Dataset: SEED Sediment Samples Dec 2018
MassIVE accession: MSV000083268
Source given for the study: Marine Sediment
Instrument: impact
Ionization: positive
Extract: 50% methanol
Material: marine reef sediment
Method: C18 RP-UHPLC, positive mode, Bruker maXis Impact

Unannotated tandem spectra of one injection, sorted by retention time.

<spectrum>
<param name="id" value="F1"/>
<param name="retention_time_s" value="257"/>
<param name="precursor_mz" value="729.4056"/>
<mass_to_charge>89.059 102.067 133.085 177.112 393.211 437.253 613.333 726.401 726.897 729.407</mass_to_charge>
<y>6 2 8 3 2 2 2 4 3 100</y>
</spectrum>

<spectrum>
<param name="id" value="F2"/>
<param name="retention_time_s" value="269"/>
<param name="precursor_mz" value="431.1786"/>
<mass_to_charge>124.937 185.115 287.063 288.068 431.178</mass_to_charge>
<y>13 4 13 1 100</y>
</spectrum>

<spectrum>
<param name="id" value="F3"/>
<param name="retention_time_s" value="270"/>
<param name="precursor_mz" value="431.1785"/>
<mass_to_charge>124.938 185.115 287.063 288.065 375.119 431.178</mass_to_charge>
<y>17 5 14 1 1 100</y>
</spectrum>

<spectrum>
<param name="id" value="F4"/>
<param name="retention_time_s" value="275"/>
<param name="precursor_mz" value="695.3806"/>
<mass_to_charge>695.381</mass_to_charge>
<y>100</y>
</spectrum>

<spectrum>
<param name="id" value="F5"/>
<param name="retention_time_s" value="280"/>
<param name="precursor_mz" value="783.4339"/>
<mass_to_charge>783.438</mass_to_charge>
<y>100</y>
</spectrum>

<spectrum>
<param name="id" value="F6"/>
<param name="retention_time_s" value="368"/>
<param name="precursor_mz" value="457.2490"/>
<mass_to_charge>413.187 457.249</mass_to_charge>
<y>14 100</y>
</spectrum>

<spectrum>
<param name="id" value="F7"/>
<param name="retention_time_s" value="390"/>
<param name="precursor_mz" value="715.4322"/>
<mass_to_charge>307.268 308.264 715.434</mass_to_charge>
<y>7 6 100</y>
</spectrum>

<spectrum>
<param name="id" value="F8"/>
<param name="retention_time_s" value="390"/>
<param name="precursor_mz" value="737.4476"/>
<mass_to_charge>216.923 307.258 427.203 646.386 734.440 737.447</mass_to_charge>
<y>4 6 3 3 6 100</y>
</spectrum>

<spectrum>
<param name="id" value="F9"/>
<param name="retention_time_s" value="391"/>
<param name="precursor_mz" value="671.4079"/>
<mass_to_charge>307.265 309.274 631.703 646.043 646.380 646.724 647.061 671.406</mass_to_charge>
<y>16 5 5 7 15 6 6 100</y>
</spectrum>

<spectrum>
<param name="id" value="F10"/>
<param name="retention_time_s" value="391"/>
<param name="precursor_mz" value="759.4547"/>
<mass_to_charge>89.061 120.983 128.952 133.085 140.069 177.112 307.263 308.264 756.452 759.461</mass_to_charge>
<y>2 2 2 4 3 2 9 3 4 100</y>
</spectrum>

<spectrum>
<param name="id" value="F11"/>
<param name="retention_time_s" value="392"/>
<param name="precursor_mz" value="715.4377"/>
<mass_to_charge>89.061 133.083 158.967 177.111 263.237 307.262 308.268 318.241 581.315 675.731 690.085 690.406 690.747 712.424 712.937 713.414 715.433</mass_to_charge>
<y>2 2 2 1 1 10 2 1 1 1 1 2 2 2 3 1 100</y>
</spectrum>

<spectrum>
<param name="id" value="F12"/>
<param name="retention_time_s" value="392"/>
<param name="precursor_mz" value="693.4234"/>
<mass_to_charge>81.073 89.062 133.085 177.112 226.951 307.264 308.263 646.045 646.387 646.717 675.405 675.730 690.073 690.410 690.743 690.921 691.082 691.415 693.422</mass_to_charge>
<y>2 1 5 5 2 8 3 3 2 1 4 2 8 19 4 2 5 2 100</y>
</spectrum>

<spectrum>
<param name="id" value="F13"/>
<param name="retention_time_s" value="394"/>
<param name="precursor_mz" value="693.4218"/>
<mass_to_charge>81.069 133.086 216.924 246.233 307.264 308.268 646.058 646.385 646.715 675.403 690.074 690.406 690.741 690.915 691.083 691.411 693.422</mass_to_charge>
<y>3 3 4 3 19 4 7 4 5 3 17 40 26 3 13 6 100</y>
</spectrum>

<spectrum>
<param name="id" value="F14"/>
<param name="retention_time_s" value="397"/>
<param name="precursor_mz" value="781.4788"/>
<mass_to_charge>177.109 226.951 307.264 781.479</mass_to_charge>
<y>5 7 9 100</y>
</spectrum>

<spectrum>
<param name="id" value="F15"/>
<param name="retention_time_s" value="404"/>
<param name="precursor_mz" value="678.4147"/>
<mass_to_charge>200.954 307.264 612.387 612.879 621.356 678.415</mass_to_charge>
<y>2 6 3 3 2 100</y>
</spectrum>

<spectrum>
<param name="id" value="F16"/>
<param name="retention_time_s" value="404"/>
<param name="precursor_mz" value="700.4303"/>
<mass_to_charge>634.390 634.886 644.011 700.428</mass_to_charge>
<y>16 6 10 100</y>
</spectrum>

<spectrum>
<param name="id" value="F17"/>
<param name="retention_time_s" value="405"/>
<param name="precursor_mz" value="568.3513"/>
<mass_to_charge>93.072 133.086 158.964 249.115 307.265 308.267 371.166 511.301 511.803 565.346 568.350</mass_to_charge>
<y>1 1 1 1 5 1 1 1 1 1 100</y>
</spectrum>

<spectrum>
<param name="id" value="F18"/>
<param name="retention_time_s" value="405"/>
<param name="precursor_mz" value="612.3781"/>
<mass_to_charge>166.088 307.262 308.262 309.283 546.344 546.835 609.363 612.376</mass_to_charge>
<y>1 6 1 1 2 1 1 100</y>
</spectrum>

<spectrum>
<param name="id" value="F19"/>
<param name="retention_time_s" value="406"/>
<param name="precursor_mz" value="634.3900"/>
<mass_to_charge>307.262 371.158 568.365 568.854 634.389</mass_to_charge>
<y>8 6 4 5 100</y>
</spectrum>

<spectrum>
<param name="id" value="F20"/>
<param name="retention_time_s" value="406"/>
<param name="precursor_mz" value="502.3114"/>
<mass_to_charge>128.954 133.087 307.264 371.157 485.309 502.310</mass_to_charge>
<y>4 4 13 4 4 100</y>
</spectrum>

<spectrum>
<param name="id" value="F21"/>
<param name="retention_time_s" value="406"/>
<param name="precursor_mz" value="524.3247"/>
<mass_to_charge>102.068 192.924 307.263 308.261 522.314 524.322</mass_to_charge>
<y>3 3 8 3 5 100</y>
</spectrum>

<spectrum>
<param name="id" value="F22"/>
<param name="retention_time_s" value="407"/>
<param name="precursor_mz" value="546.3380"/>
<mass_to_charge>307.265 308.266 371.159 543.324 546.340</mass_to_charge>
<y>7 4 8 6 100</y>
</spectrum>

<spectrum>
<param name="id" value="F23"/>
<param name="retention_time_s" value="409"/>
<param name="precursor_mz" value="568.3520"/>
<mass_to_charge>158.964 226.951 307.261 308.265 568.349</mass_to_charge>
<y>2 5 5 5 100</y>
</spectrum>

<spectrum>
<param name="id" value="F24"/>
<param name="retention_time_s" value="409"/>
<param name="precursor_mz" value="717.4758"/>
<mass_to_charge>140.072 717.475</mass_to_charge>
<y>3 100</y>
</spectrum>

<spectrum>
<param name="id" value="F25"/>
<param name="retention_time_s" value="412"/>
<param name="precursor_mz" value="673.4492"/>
<mass_to_charge>200.953 216.922 607.379 607.866 673.450</mass_to_charge>
<y>4 2 3 7 100</y>
</spectrum>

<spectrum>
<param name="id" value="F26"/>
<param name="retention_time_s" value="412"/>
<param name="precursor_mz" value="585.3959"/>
<mass_to_charge>128.952 227.201 228.205 558.017 583.322</mass_to_charge>
<y>14 100 15 28 13</y>
</spectrum>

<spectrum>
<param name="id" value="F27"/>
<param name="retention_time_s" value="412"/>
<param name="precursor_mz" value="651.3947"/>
<mass_to_charge>227.199 307.268 585.354 585.848 586.362 651.392</mass_to_charge>
<y>15 9 19 8 5 100</y>
</spectrum>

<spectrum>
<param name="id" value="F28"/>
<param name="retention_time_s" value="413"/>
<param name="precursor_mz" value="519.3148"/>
<mass_to_charge>227.200 228.203 516.300 519.313</mass_to_charge>
<y>11 1 1 100</y>
</spectrum>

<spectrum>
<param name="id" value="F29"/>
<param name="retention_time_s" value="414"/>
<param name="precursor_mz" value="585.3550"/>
<mass_to_charge>227.202 497.792 519.314 519.819 520.318 558.025 585.354</mass_to_charge>
<y>6 2 21 12 3 4 100</y>
</spectrum>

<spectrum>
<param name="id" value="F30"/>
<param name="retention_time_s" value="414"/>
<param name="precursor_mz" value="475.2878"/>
<mass_to_charge>89.061 133.085 227.201 228.205 472.279 472.778 475.287</mass_to_charge>
<y>1 1 17 3 1 1 100</y>
</spectrum>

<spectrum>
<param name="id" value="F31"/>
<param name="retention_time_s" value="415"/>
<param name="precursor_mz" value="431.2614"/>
<mass_to_charge>71.087 87.044 89.061 95.086 109.102 133.085 139.052 152.058 158.962 161.062 174.073 189.042 196.086 197.091 227.200 228.204 229.208 233.071 240.110 251.084 262.127 277.094 321.124 428.254 428.754 429.255 429.320 431.262</mass_to_charge>
<y>1 1 4 1 1 4 1 1 1 3 4 2 3 1 55 12 2 1 1 1 1 2 1 4 4 1 2 100</y>
</spectrum>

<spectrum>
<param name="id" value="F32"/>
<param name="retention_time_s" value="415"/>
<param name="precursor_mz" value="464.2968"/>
<mass_to_charge>89.060 109.102 133.088 145.019 163.027 177.113 217.108 225.061 227.201 228.203 229.210 251.080 277.096 289.161 331.170 333.190 377.212 431.260 431.762</mass_to_charge>
<y>4 2 2 2 2 2 2 2 100 18 2 3 2 2 3 4 3 10 4</y>
</spectrum>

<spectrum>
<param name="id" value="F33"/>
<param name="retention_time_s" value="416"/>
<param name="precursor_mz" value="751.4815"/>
<mass_to_charge>751.482</mass_to_charge>
<y>100</y>
</spectrum>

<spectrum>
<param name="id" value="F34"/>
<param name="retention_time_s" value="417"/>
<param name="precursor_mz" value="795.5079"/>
<mass_to_charge>663.429 795.507</mass_to_charge>
<y>2 100</y>
</spectrum>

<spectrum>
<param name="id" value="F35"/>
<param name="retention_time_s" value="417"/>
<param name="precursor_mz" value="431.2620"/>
<mass_to_charge>158.963 227.201 228.206 429.317 431.259</mass_to_charge>
<y>9 48 11 30 100</y>
</spectrum>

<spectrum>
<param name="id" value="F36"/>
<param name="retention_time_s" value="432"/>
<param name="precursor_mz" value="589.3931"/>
<mass_to_charge>200.950 558.009 587.358 589.391</mass_to_charge>
<y>10 6 6 100</y>
</spectrum>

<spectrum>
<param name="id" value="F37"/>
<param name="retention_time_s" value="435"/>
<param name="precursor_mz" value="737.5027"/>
<mass_to_charge>158.966 200.952 210.899 326.902 336.934 730.905 734.433 737.502</mass_to_charge>
<y>2 3 2 2 2 2 3 100</y>
</spectrum>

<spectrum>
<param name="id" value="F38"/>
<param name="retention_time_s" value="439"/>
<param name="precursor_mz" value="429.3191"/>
<mass_to_charge>90.978 158.965 311.295 312.299 429.319</mass_to_charge>
<y>2 3 28 5 100</y>
</spectrum>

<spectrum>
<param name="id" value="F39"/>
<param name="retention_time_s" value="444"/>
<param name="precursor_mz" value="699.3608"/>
<mass_to_charge>158.967 226.952 644.009 697.447 699.362</mass_to_charge>
<y>3 5 3 3 100</y>
</spectrum>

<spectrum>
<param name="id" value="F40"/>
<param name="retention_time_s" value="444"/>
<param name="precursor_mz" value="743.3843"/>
<mass_to_charge>128.953 140.069 158.964 200.952 216.923 226.952 336.928 743.386</mass_to_charge>
<y>6 5 6 14 11 11 5 100</y>
</spectrum>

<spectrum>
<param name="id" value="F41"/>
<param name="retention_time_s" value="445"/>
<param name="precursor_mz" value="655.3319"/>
<mass_to_charge>200.952 543.204 655.334</mass_to_charge>
<y>3 1 100</y>
</spectrum>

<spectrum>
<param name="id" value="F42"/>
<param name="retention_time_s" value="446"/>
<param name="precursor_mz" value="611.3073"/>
<mass_to_charge>158.960 200.954 216.922 226.950 227.199 288.919 611.308</mass_to_charge>
<y>1 5 1 1 1 1 100</y>
</spectrum>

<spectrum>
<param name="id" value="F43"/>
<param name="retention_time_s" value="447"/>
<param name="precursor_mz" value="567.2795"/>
<mass_to_charge>90.980 128.950 158.962 567.282</mass_to_charge>
<y>1 1 2 100</y>
</spectrum>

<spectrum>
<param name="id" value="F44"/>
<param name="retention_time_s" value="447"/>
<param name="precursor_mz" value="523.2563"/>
<mass_to_charge>200.951 523.255</mass_to_charge>
<y>1 100</y>
</spectrum>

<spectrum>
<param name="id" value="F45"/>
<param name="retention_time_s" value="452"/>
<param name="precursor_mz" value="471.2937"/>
<mass_to_charge>80.948 200.951 471.291</mass_to_charge>
<y>6 5 100</y>
</spectrum>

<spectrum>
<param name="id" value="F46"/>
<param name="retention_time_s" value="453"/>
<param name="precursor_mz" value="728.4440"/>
<mass_to_charge>226.954 307.262 380.861 692.918 725.460 728.443</mass_to_charge>
<y>3 4 3 3 2 100</y>
</spectrum>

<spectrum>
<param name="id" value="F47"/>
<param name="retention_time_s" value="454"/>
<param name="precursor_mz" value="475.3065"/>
<mass_to_charge>132.990 200.952 473.296 475.306</mass_to_charge>
<y>3 5 4 100</y>
</spectrum>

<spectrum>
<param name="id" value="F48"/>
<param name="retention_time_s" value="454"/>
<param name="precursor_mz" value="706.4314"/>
<mass_to_charge>158.962 174.955 226.949 436.869 507.263 508.278 640.385 644.011 706.430</mass_to_charge>
<y>8 4 12 5 9 5 4 8 100</y>
</spectrum>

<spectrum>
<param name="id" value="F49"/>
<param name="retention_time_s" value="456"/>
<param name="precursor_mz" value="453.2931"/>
<mass_to_charge>453.292 453.792</mass_to_charge>
<y>97 100</y>
</spectrum>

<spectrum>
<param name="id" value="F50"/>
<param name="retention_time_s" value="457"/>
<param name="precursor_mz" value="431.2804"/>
<mass_to_charge>90.976 158.963 311.291 431.280</mass_to_charge>
<y>21 21 15 100</y>
</spectrum>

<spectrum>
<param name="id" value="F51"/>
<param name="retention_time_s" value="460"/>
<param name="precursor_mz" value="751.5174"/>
<mass_to_charge>750.450 751.518</mass_to_charge>
<y>1 100</y>
</spectrum>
